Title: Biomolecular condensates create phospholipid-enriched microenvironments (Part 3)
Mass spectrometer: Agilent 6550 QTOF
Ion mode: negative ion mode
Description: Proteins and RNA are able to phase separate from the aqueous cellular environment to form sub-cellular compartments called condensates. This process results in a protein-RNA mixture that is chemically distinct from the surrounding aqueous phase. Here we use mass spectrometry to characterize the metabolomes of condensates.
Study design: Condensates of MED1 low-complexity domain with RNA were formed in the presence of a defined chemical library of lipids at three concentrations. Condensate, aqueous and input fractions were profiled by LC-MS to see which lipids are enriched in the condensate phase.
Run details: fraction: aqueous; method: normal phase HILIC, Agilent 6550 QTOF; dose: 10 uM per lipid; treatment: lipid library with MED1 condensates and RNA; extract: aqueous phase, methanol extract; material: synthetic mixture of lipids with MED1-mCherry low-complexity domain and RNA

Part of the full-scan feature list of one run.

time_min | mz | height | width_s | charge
2.38 | 376.224 | 3.4e4 | 6 | -
2.38 | 809.561 | 3.1e4 | 28 | 1
2.38 | 390.187 | 2.7e4 | 31 | -
2.38 | 242.132 | 2.5e4 | 9 | -
2.38 | 278.012 | 2.2e4 | 4 | -
2.38 | 244.042 | 2.1e4 | 14 | -
2.38 | 151.026 | 2.0e4 | 11 | -
2.38 | 193.980 | 2.0e4 | 38 | -
2.38 | 212.033 | 1.8e4 | 12 | -
2.38 | 214.145 | 1.7e4 | 12 | -
2.38 | 347.147 | 1.6e4 | 10 | -
2.38 | 259.117 | 1.6e4 | 15 | -
2.38 | 297.112 | 1.5e4 | 14 | -
2.39 | 219.088 | 4.5e4 | 33 | -
2.39 | 214.047 | 2.8e4 | 13 | -
2.39 | 256.060 | 2.5e4 | 15 | -
2.39 | 393.277 | 1.6e4 | 12 | -
2.41 | 369.059 | 1.6e4 | 11 | -
2.43 | 403.064 | 2.8e4 | 21 | -
2.44 | 248.129 | 4.5e4 | 8 | -
2.46 | 204.995 | 2.0e4 | 24 | -
2.48 | 255.082 | 1.9e4 | 12 | -
2.49 | 225.022 | 2.6e4 | 19 | -
2.49 | 348.043 | 2.2e4 | 5 | -
2.49 | 355.019 | 2.0e4 | 5 | -
2.49 | 190.966 | 1.2e4 | 12 | -
2.53 | 315.166 | 4.5e4 | 4 | -
2.53 | 184.038 | 2.8e4 | 16 | -
2.54 | 414.031 | 8.8e3 | 4 | -
2.56 | 262.139 | 2.8e4 | 4 | -
2.56 | 132.955 | 8.1e3 | 11 | -
2.58 | 171.043 | 3.5e4 | 25 | -
2.58 | 128.021 | 1.1e4 | 13 | -
2.58 | 302.065 | 8.3e3 | 10 | -
2.59 | 179.056 | 2.6e4 | 14 | -
2.59 | 132.868 | 2.5e4 | 5 | -
2.59 | 154.999 | 1.7e4 | 5 | -
2.59 | 159.066 | 6.4e3 | 7 | -
2.61 | 123.950 | 1.1e4 | 13 | -
2.63 | 197.974 | 1.0e4 | 13 | -
